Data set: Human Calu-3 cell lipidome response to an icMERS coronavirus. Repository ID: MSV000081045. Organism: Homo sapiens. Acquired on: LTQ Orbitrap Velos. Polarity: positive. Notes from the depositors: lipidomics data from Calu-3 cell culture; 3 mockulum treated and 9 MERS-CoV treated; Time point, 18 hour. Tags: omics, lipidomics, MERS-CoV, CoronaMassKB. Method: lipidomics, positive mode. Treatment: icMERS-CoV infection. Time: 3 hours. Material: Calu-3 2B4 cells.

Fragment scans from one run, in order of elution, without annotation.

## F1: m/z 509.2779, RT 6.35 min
peaks <- data.frame(mzs = c(509.2841, 453.3331, 491.3447, 449.3371, 451.5435, 454.3943, 465.2364, 492.4215, 433.3217, 450.3307, 337.1945, 500.5154, 482.9355, 377.1506, 473.5512, 378.2466, 474.4395, 372.3752),
  intensities = c(100, 13, 5, 4, 3, 3, 2, 2, 2, 1, 1, 1, 1, 1, 1, 1, 1, 1))

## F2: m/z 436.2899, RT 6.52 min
peaks <- data.frame(mzs = c(418.3297, 419.2714, 373.2538, 392.2303, 391.3650, 378.3828, 377.1377, 409.3971, 379.4070, 376.2918, 372.3106, 401.2329, 375.3435, 331.3906, 277.1988, 324.0205, 306.1680, 251.1745),
  intensities = c(100, 71, 61, 39, 20, 19, 10, 9, 8, 7, 7, 6, 6, 6, 5, 5, 5, 5))

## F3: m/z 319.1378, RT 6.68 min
peaks <- data.frame(mzs = c(263.0469),
  intensities = c(100))

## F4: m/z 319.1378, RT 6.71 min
peaks <- data.frame(mzs = c(263.0747, 273.0965, 301.2801, 302.2654, 277.2334, 264.1505, 283.3147, 261.2131, 275.3418),
  intensities = c(100, 54, 23, 7, 6, 5, 3, 3, 3))

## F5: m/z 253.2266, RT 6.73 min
peaks <- data.frame(mzs = c(235.1568, 217.1436, 225.2588, 195.0590, 211.1181, 193.1420, 236.1497, 123.0844, 207.2047, 177.1352, 179.1713, 175.0805, 221.2054, 197.0946, 125.0278, 171.1830, 196.2028),
  intensities = c(100, 24, 19, 16, 11, 8, 7, 7, 7, 7, 6, 5, 4, 4, 4, 4, 3))

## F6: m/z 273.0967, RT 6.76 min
peaks <- data.frame(mzs = c(255.1376, 215.1068, 207.1853, 149.0592, 231.1384, 213.1270, 116.9678, 189.0916, 113.0058, 185.0461),
  intensities = c(100, 82, 53, 47, 38, 30, 30, 23, 22, 20))

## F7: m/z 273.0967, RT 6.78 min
peaks <- data.frame(mzs = c(213.0080, 255.0839, 203.1128, 227.0975, 207.2376, 256.1684, 245.1875, 231.2161, 217.1099, 215.2053, 237.1422, 229.2049, 199.0578, 151.1083, 108.9834),
  intensities = c(100, 33, 13, 10, 10, 8, 7, 5, 5, 4, 4, 4, 4, 3, 3))

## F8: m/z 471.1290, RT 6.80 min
peaks <- data.frame(mzs = c(453.2557, 454.1919, 411.4709, 413.3628, 195.0575, 410.6766, 339.2887, 389.2822, 321.3366, 412.5070, 253.1758, 462.9230, 326.3544, 427.0882, 359.3177, 281.1709, 415.3968, 237.1518),
  intensities = c(100, 42, 40, 32, 32, 31, 30, 18, 17, 17, 17, 16, 16, 16, 14, 13, 12, 11))

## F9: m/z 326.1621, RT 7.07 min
peaks <- data.frame(mzs = c(308.1970, 243.0982, 309.2338, 251.0069, 281.2021, 294.1287, 291.1954, 266.0442, 252.2680, 290.3368, 283.9331, 233.2847, 298.0899, 276.1939, 262.3132, 311.3462, 267.2642, 200.0950),
  intensities = c(100, 52, 37, 30, 16, 13, 13, 12, 8, 7, 7, 6, 6, 5, 5, 5, 5, 5))

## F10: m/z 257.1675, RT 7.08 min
peaks <- data.frame(mzs = c(257.1682, 175.0898, 215.0816, 93.0114, 102.0910),
  intensities = c(100, 7, 4, 1, 1))

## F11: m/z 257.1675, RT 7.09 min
peaks <- data.frame(mzs = c(239.2563, 215.1991, 197.1347, 185.1499, 175.1564, 183.1508, 215.9467, 201.2340, 211.2061, 240.2680, 161.1670, 169.2029, 165.1309, 213.2151, 130.1410, 123.0789, 117.1561, 199.1118),
  intensities = c(100, 32, 28, 24, 23, 22, 19, 15, 13, 13, 11, 9, 8, 8, 6, 5, 5, 4))

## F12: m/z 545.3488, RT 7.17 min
peaks <- data.frame(mzs = c(170.0800, 376.2875, 527.3355, 429.4102, 528.2533, 485.2994, 354.0085, 487.1963, 425.4780, 503.1274, 469.2622, 309.3195, 369.4220, 444.3229, 471.5174, 373.4052, 427.1516, 510.3500),
  intensities = c(100, 100, 81, 67, 62, 51, 30, 27, 25, 23, 21, 21, 20, 19, 18, 17, 17, 17))

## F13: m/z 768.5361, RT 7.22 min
peaks <- data.frame(mzs = c(670.4998, 393.3367, 751.6128, 757.3142, 627.6359, 465.4124, 750.5584, 708.5936, 745.7564, 742.8207, 485.2645, 678.0250, 376.3463, 756.5093, 671.3937, 467.4594, 527.8458, 727.4194),
  intensities = c(100, 35, 32, 18, 17, 17, 16, 16, 10, 10, 9, 9, 9, 9, 8, 8, 8, 8))

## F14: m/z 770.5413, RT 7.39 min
peaks <- data.frame(mzs = c(395.2144, 394.2355, 752.6181, 735.2476, 585.6039, 753.4869, 683.5816, 465.2452, 672.1376, 711.4403, 712.3737, 697.6826, 685.6511, 539.3464, 754.5140, 629.7484, 632.1390, 507.2727),
  intensities = c(100, 94, 60, 53, 47, 35, 35, 28, 26, 25, 22, 22, 20, 18, 17, 17, 16, 16))

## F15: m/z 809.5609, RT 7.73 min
peaks <- data.frame(mzs = c(434.3301, 624.4706, 433.3141, 603.6823, 723.6473, 432.2934, 791.6399, 749.7345, 792.5983, 712.6339, 208.0686, 525.2913, 681.2479, 773.8606, 739.0725, 702.8171, 711.6284, 655.7513),
  intensities = c(100, 23, 18, 12, 11, 10, 8, 8, 7, 7, 6, 5, 5, 5, 4, 3, 3, 3))

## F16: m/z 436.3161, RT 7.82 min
peaks <- data.frame(mzs = c(377.2273, 418.2849, 378.2489, 376.2718, 419.2009, 324.9718, 392.8976, 393.9939, 379.0186, 308.2853, 409.8416, 391.3538, 390.2523, 405.2888, 191.0923, 395.0702, 358.0843),
  intensities = c(100, 27, 19, 18, 17, 7, 6, 5, 4, 4, 4, 4, 3, 3, 3, 3, 3))

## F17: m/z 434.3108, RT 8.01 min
peaks <- data.frame(mzs = c(376.2591, 434.3126, 388.1764, 353.4008, 179.8156, 113.0257, 382.3940, 147.9998, 394.0561, 248.0464),
  intensities = c(100, 37, 4, 3, 3, 3, 3, 3, 3, 3))

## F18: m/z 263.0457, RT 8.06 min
peaks <- data.frame(mzs = c(245.1408, 140.9803, 230.1174, 203.1317, 149.0943, 205.0927, 217.1766, 189.1121, 244.1721, 231.1234, 235.1126, 207.1045, 165.0316, 167.1207, 123.0613, 113.0272),
  intensities = c(100, 12, 12, 11, 8, 8, 8, 6, 5, 5, 4, 4, 4, 3, 3, 3))

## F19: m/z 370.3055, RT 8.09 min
peaks <- data.frame(mzs = c(195.0362, 334.2339, 104.0375, 268.9466, 180.2253, 236.2621, 224.9590, 135.1547),
  intensities = c(100, 54, 8, 8, 8, 8, 6, 6))

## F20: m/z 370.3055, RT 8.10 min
peaks <- data.frame(mzs = c(352.2558, 334.3429, 329.0637, 353.2696, 310.2242, 325.2100, 335.3747, 195.0415, 286.1611, 296.3141, 166.1671, 239.2191, 253.2868, 220.2021, 332.3335, 295.0020, 309.2144, 312.8602),
  intensities = c(100, 99, 82, 52, 34, 21, 18, 15, 13, 12, 10, 10, 10, 9, 9, 9, 9, 9))

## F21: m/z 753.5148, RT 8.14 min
peaks <- data.frame(mzs = c(377.2496, 378.2551, 376.2467),
  intensities = c(100, 55, 55))

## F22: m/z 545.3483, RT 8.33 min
peaks <- data.frame(mzs = c(376.2184, 170.0912, 485.3936, 527.3976, 528.3621, 377.3328, 463.3245, 427.1100, 483.5066, 413.3257, 447.2335, 510.2035, 433.4473, 443.7075, 152.0758, 453.2638, 487.3222, 366.0527),
  intensities = c(100, 55, 24, 20, 9, 8, 7, 6, 5, 5, 5, 5, 5, 5, 5, 4, 4, 4))

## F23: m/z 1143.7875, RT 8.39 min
peaks <- data.frame(mzs = c(1126.8394, 952.5554, 1135.5870, 1034.2633, 1054.5179, 1086.0352, 1072.5461, 834.1732, 938.9059, 1113.1028, 1056.8765, 1116.8091, 790.2549, 832.2477, 760.3635, 761.2321, 1099.5299, 774.6179),
  intensities = c(100, 65, 48, 47, 42, 41, 39, 32, 31, 29, 29, 24, 22, 21, 17, 17, 15, 14))

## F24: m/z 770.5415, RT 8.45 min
peaks <- data.frame(mzs = c(753.2825, 752.3915, 531.3922, 711.3724, 641.2432, 585.6009, 489.4764, 696.5400, 466.4302, 530.2027, 726.6531, 672.5059, 707.4183, 712.6697, 685.8989, 285.3109, 659.2178, 449.2505),
  intensities = c(100, 70, 44, 43, 36, 32, 28, 25, 25, 24, 22, 22, 22, 20, 20, 19, 19, 18))

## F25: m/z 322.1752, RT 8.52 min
peaks <- data.frame(mzs = c(322.1712, 304.1794, 305.1910, 262.1391, 238.0634, 248.1989, 303.1614, 294.2294, 172.0703, 277.1971, 266.1877, 150.1706, 292.1159, 238.9566, 141.1300, 290.3453, 217.0039, 171.1425),
  intensities = c(100, 34, 18, 7, 7, 6, 5, 5, 4, 4, 3, 3, 3, 3, 3, 3, 3, 3))

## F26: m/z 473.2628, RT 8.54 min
peaks <- data.frame(mzs = c(456.0845, 374.3689, 455.0345, 417.3783, 415.2662, 413.1141, 96.9791, 414.1840, 429.2005, 385.3257, 464.7146, 441.3519, 383.2793, 376.2377, 388.8366, 445.4772, 354.9595, 438.4668),
  intensities = c(100, 52, 48, 40, 36, 20, 16, 15, 15, 13, 12, 12, 11, 11, 11, 10, 10, 9))

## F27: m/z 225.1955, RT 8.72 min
peaks <- data.frame(mzs = c(197.0962, 225.1967, 165.0701, 105.0333),
  intensities = c(100, 49, 19, 6))

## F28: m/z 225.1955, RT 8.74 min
peaks <- data.frame(mzs = c(207.1352, 197.1703, 179.1812, 165.1399, 151.1441, 181.0460, 167.1134, 105.0318, 169.0826, 153.0381, 161.1881, 184.0125, 113.0882, 123.0373, 166.2074, 141.1172, 149.0582, 109.0973),
  intensities = c(100, 48, 21, 17, 11, 10, 10, 7, 7, 6, 6, 6, 5, 5, 5, 5, 4, 4))

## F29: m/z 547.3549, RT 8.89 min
peaks <- data.frame(mzs = c(487.2373, 529.6579, 489.4057, 530.3307, 405.0758, 473.2711, 472.3306, 484.8185, 503.1181, 488.2321, 415.2987, 171.1444, 528.8948, 519.2733, 485.4933, 471.1947, 353.2380, 372.3627),
  intensities = c(100, 70, 55, 30, 29, 21, 19, 19, 17, 17, 16, 15, 15, 15, 14, 13, 13, 12))

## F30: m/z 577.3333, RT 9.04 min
peaks <- data.frame(mzs = c(577.3397, 415.2370, 416.2419, 560.2568, 559.3058, 265.2727, 517.6171, 501.3867, 237.1810, 184.9695, 239.2015, 519.2701, 136.9396, 488.4396, 516.7308, 493.2291, 447.2046, 313.2975),
  intensities = c(100, 48, 10, 10, 8, 7, 5, 3, 3, 3, 2, 2, 2, 2, 2, 2, 2, 1))
